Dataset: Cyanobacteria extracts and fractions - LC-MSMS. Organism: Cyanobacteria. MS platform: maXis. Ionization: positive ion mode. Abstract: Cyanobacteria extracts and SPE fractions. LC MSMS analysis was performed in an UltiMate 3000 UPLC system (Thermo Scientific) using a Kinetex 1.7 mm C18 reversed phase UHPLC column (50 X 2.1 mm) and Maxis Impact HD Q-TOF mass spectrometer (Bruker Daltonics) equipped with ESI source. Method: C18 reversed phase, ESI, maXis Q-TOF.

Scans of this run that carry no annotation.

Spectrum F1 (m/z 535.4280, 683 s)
+++, 20-50%: 444.370 / 209.114 / 187.126 / 185.111 / 183.095 / 177.142 / 175.126 / 173.110 / 161.108 / 123.089 / 107.055 / 95.053
++++, 50-100%: 197.112 / 171.095 / 159.092 / 157.077 / 147.091 / 145.075 / 133.074 / 121.073 / 119.057 / 105.039

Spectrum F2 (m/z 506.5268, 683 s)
+, 0-5%: 270.292 / 257.251 / 97.069 / 85.068
++, 5-20%: 256.249 / 239.220
+++, 20-50%: 269.289
++++, 50-100%: 506.527 / 268.285

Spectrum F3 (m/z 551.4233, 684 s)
++, 5-20%: 211.129 / 131.058 / 95.053
+++, 20-50%: 551.423 / 460.361 / 209.113 / 197.111 / 185.111 / 183.096 / 177.141 / 161.109 / 159.092 / 157.078 / 147.092 / 145.076 / 137.106 / 133.074 / 123.089 / 121.073 / 119.056
++++, 50-100%: 459.358 / 205.139

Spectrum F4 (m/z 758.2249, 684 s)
++, 5-20%: 430.084 / 416.032 / 361.016 / 360.019 / 356.059 / 341.008 / 301.047 / 282.038 / 221.067 / 147.040
+++, 20-50%: 503.103 / 429.082 / 415.029 / 355.060 / 300.050 / 281.038 / 239.078 / 225.025 / 167.032 / 149.020
++++, 50-100%: 359.019 / 299.049

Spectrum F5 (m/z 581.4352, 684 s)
+++, 20-50%: 267.196 / 209.113 / 203.160 / 197.112 / 185.111 / 177.141 / 175.125 / 173.109 / 171.093 / 143.060 / 109.071 / 107.055
++++, 50-100%: 211.129 / 201.146 / 159.092 / 157.078 / 147.092 / 145.075 / 133.074 / 123.089 / 121.073 / 119.057

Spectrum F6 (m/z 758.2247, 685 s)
++, 5-20%: 504.105 / 430.084 / 416.034 / 360.020 / 356.062 / 301.047 / 282.038 / 221.065 / 147.040
+++, 20-50%: 503.103 / 429.084 / 415.031 / 355.061 / 341.008 / 300.051 / 281.038 / 239.079 / 225.025 / 167.033 / 149.020
++++, 50-100%: 359.020 / 299.050

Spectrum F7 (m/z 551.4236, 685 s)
+++, 20-50%: 551.423 / 460.361 / 197.112 / 183.095 / 177.142 / 175.127 / 173.110 / 171.094 / 169.077 / 159.092 / 157.077 / 147.091 / 133.074 / 123.088 / 121.072 / 107.055 / 105.039 / 95.053
++++, 50-100%: 459.356 / 205.139 / 145.075 / 119.056

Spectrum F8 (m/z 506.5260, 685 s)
+, 0-5%: 450.458 / 438.190 / 437.189 / 257.251 / 240.223 / 170.171 / 156.146 / 142.132 / 114.099 / 111.090 / 109.070 / 97.069 / 95.054 / 83.052
++, 5-20%: 269.288 / 256.249 / 239.222
++++, 50-100%: 506.525 / 268.286

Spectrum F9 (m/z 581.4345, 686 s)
+++, 20-50%: 209.114 / 203.161 / 201.143 / 197.112 / 185.111 / 183.095 / 177.143 / 175.126 / 173.111 / 171.094 / 169.078 / 161.109 / 107.056 / 105.040
++++, 50-100%: 159.093 / 157.076 / 147.092 / 145.075 / 133.074 / 123.089 / 121.072 / 119.057

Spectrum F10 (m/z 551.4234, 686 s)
+++, 20-50%: 460.360 / 197.112 / 185.111 / 183.094 / 177.141 / 175.126 / 171.094 / 161.108 / 159.092 / 123.088 / 107.055 / 105.039 / 95.054
++++, 50-100%: 551.424 / 459.358 / 205.139 / 157.077 / 147.090 / 145.076 / 133.074 / 121.072 / 119.057

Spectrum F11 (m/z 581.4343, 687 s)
+++, 20-50%: 267.195 / 209.112 / 195.098 / 189.142 / 183.095 / 177.142 / 175.127 / 161.108 / 159.093 / 123.088 / 105.039
++++, 50-100%: 201.143 / 197.113 / 173.109 / 171.094 / 157.077 / 147.092 / 145.075 / 133.074 / 121.073 / 119.056 / 95.053

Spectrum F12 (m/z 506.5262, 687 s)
+, 0-5%: 304.971 / 257.255 / 158.939 / 67.017
++, 5-20%: 437.189 / 256.246
+++, 20-50%: 269.289
++++, 50-100%: 506.526 / 268.286

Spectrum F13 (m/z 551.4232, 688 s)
+++, 20-50%: 460.360 / 211.130 / 197.112 / 187.128 / 183.095 / 177.142 / 175.126 / 171.095 / 169.080 / 159.093 / 157.077 / 147.091 / 133.074 / 121.072 / 109.071 / 105.039 / 95.053
++++, 50-100%: 551.423 / 459.357 / 205.139 / 145.076 / 119.056

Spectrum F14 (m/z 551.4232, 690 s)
+++, 20-50%: 551.421 / 460.358 / 203.160 / 197.112 / 191.122 / 185.112 / 183.096 / 177.141 / 175.126 / 171.094 / 161.108 / 159.093 / 157.077 / 147.091 / 145.076 / 133.073 / 121.072 / 105.039 / 95.053
++++, 50-100%: 459.358 / 205.139 / 119.057

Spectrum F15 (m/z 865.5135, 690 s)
+, 0-5%: 863.622 / 862.485 / 611.280 / 610.272 / 609.270 / 607.250 / 591.492 / 586.245 / 585.250 / 584.254 / 329.018 / 327.220 / 270.972 / 226.932
++, 5-20%: 583.252
+++, 20-50%: 863.498
++++, 50-100%: 865.512

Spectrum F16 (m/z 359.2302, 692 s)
+, 0-5%: 357.197 / 251.224
++, 5-20%: 226.937 / 156.963 / 90.943
++++, 50-100%: 359.232

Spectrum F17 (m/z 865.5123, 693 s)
+, 0-5%: 862.482 / 822.532 / 800.570 / 799.551 / 611.268 / 610.263 / 607.254 / 585.255 / 584.255 / 561.250 / 546.247 / 545.246 / 527.237 / 518.260 / 517.256 / 329.016 / 327.218 / 270.974
++, 5-20%: 609.265 / 583.252
+++, 20-50%: 863.495
++++, 50-100%: 865.513

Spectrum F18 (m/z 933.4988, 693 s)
+, 0-5%: 933.503 / 583.255
++, 5-20%: 868.523 / 867.516 / 864.506
+++, 20-50%: 866.517 / 863.504
++++, 50-100%: 865.512

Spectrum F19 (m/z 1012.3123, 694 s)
++, 5-20%: 431.079 / 430.084 / 415.027 / 373.090 / 372.092 / 361.014 / 357.060 / 341.008 / 300.049 / 284.995 / 281.036 / 239.079 / 238.063 / 223.046
+++, 20-50%: 445.114 / 429.083 / 359.019 / 356.061 / 299.048
++++, 50-100%: 371.093 / 355.061 / 237.063

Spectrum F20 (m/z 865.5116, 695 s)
+, 0-5%: 839.549 / 821.529 / 800.559 / 799.550 / 608.265 / 607.250 / 589.241 / 585.250 / 584.257 / 572.235 / 571.230 / 562.252 / 561.245 / 545.244 / 521.256 / 517.258 / 329.016 / 270.974
++, 5-20%: 609.269 / 583.252
+++, 20-50%: 863.499
++++, 50-100%: 865.513

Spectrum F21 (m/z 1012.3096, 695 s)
++, 5-20%: 503.107 / 445.114 / 431.079 / 430.083 / 415.028 / 373.087 / 372.092 / 360.020 / 357.059 / 300.051 / 284.997 / 281.038 / 239.077 / 238.064 / 223.047
+++, 20-50%: 429.082 / 371.092 / 359.018 / 356.059 / 299.049
++++, 50-100%: 355.061 / 237.062

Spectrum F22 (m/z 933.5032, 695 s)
+, 0-5%: 610.269 / 609.278 / 583.251 / 226.931
++, 5-20%: 933.509 / 868.527 / 867.512 / 864.503
+++, 20-50%: 863.498
++++, 50-100%: 866.516 / 865.512

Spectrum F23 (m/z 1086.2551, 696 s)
++, 5-20%: 1022.272 / 1021.264 / 617.137 / 616.141 / 615.139 / 596.124 / 595.131 / 543.121 / 523.105 / 468.107 / 467.097 / 448.086 / 299.043
+++, 20-50%: 1020.267 / 542.122 / 522.108 / 521.108 / 447.086
++++, 50-100%: 1019.269 / 1018.266 / 1017.269 / 541.119

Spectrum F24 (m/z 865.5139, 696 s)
+, 0-5%: 862.485 / 839.556 / 800.562 / 799.551 / 641.514 / 610.272 / 585.259 / 584.257 / 571.229 / 562.249 / 553.220 / 545.252 / 521.247 / 518.256 / 517.253 / 474.228 / 270.973
++, 5-20%: 609.268 / 583.251 / 561.243
+++, 20-50%: 863.498
++++, 50-100%: 865.512

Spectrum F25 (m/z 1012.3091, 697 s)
++, 5-20%: 503.104 / 445.115 / 431.084 / 430.083 / 373.088 / 372.093 / 360.019 / 341.008 / 300.052 / 284.997 / 281.038 / 239.076 / 238.064 / 223.046
+++, 20-50%: 429.082 / 371.093 / 359.019 / 357.060 / 356.061 / 299.050
++++, 50-100%: 355.061 / 237.063

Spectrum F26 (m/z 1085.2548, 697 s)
+, 0-5%: 449.080
++, 5-20%: 1022.265 / 616.139 / 615.135 / 597.127 / 596.130 / 595.129 / 543.119 / 523.107 / 467.100 / 448.089 / 373.061
+++, 20-50%: 1021.268 / 542.120 / 541.119 / 522.108 / 521.107 / 447.086
++++, 50-100%: 1020.266 / 1019.267 / 1018.268 / 1017.268

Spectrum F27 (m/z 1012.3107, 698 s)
++, 5-20%: 503.105 / 446.115 / 445.115 / 431.083 / 430.083 / 372.095 / 360.019 / 357.060 / 341.008 / 300.050 / 284.997 / 281.039 / 239.078 / 238.064 / 223.046
+++, 20-50%: 429.083 / 371.092 / 359.019 / 356.062 / 299.049
++++, 50-100%: 355.061 / 237.062

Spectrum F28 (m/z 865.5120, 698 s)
+, 0-5%: 840.560 / 839.548 / 821.536 / 800.560 / 799.556 / 610.273 / 609.267 / 589.240 / 584.261 / 572.235 / 571.225 / 562.243 / 553.222 / 545.257 / 517.255 / 473.220 / 329.017 / 270.972
++, 5-20%: 583.252 / 561.243
+++, 20-50%: 863.498
++++, 50-100%: 865.514

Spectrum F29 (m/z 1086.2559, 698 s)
+, 0-5%: 150.990
++, 5-20%: 1022.274 / 617.140 / 616.138 / 615.141 / 596.131 / 595.129 / 544.115 / 543.118 / 523.105 / 467.097 / 448.087 / 447.085
+++, 20-50%: 1021.269 / 1020.269 / 542.119 / 541.116 / 522.107
++++, 50-100%: 1019.264 / 1018.271 / 1017.268 / 521.107

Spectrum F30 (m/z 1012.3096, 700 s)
++, 5-20%: 445.112 / 431.082 / 430.084 / 415.031 / 373.087 / 372.094 / 360.019 / 357.060 / 341.008 / 300.048 / 284.996 / 281.038 / 238.063 / 225.026 / 223.046
+++, 20-50%: 429.083 / 371.093 / 359.019 / 356.061 / 299.049
++++, 50-100%: 355.061 / 237.063
